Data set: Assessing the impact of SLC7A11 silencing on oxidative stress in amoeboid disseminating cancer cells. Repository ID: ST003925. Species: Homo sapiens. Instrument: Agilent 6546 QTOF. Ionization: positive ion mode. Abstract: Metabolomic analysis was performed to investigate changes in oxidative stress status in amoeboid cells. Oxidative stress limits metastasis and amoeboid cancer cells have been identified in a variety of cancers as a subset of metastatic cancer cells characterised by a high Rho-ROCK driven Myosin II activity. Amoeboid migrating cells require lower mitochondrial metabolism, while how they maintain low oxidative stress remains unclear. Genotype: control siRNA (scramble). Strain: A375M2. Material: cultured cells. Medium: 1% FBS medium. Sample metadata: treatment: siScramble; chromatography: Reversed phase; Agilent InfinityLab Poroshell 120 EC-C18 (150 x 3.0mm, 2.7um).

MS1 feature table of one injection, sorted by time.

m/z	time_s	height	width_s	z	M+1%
186.057	715	1.5e4	6	-	-
1050.620	715	1.4e4	4	1	104
1054.615	715	1.0e4	10	-	-
1051.924	715	1.0e4	6	-	-
1293.990	715	9.9e3	7	-	-
1201.562	715	9.8e3	11	2	101
922.009	715	9.3e3	28	-	-
1204.905	715	8.5e3	9	-	-
1203.697	715	8.4e3	8	1	120
1200.624	715	8.4e3	5	-	-
1294.604	715	8.3e3	4	-	-
1295.988	715	7.6e3	6	-	-
991.288	715	7.5e3	11	-	-
1202.558	715	6.3e3	8	2	158
988.884	715	6.0e3	6	-	-
1121.723	716	2.2e4	8	1	37
1201.776	716	2.1e4	8	-	-
1120.259	716	2.0e4	7	-	-
1200.347	716	2.0e4	10	-	-
1200.135	716	1.9e4	6	-	-
1201.846	716	1.8e4	7	-	-
1200.205	716	1.8e4	6	-	-
1292.450	716	1.7e4	5	-	-
1050.431	716	1.7e4	6	-	-
1051.679	716	1.7e4	7	-	-
1051.741	716	1.7e4	6	-	-
1120.124	716	1.7e4	8	3	116
1200.060	716	1.6e4	8	2	86
1050.370	716	1.6e4	6	-	-
1200.492	716	1.6e4	6	-	-
1121.588	716	1.6e4	8	-	-
1051.806	716	1.6e4	9	-	-
1053.052	716	1.6e4	6	-	-
1292.298	716	1.5e4	5	-	-
1051.867	716	1.5e4	6	1	53
1121.928	716	1.5e4	9	1	58
1203.493	716	1.4e4	7	-	-
1292.526	716	1.4e4	7	-	-
1202.061	716	1.4e4	8	1	70
1122.989	716	1.3e4	6	3	118
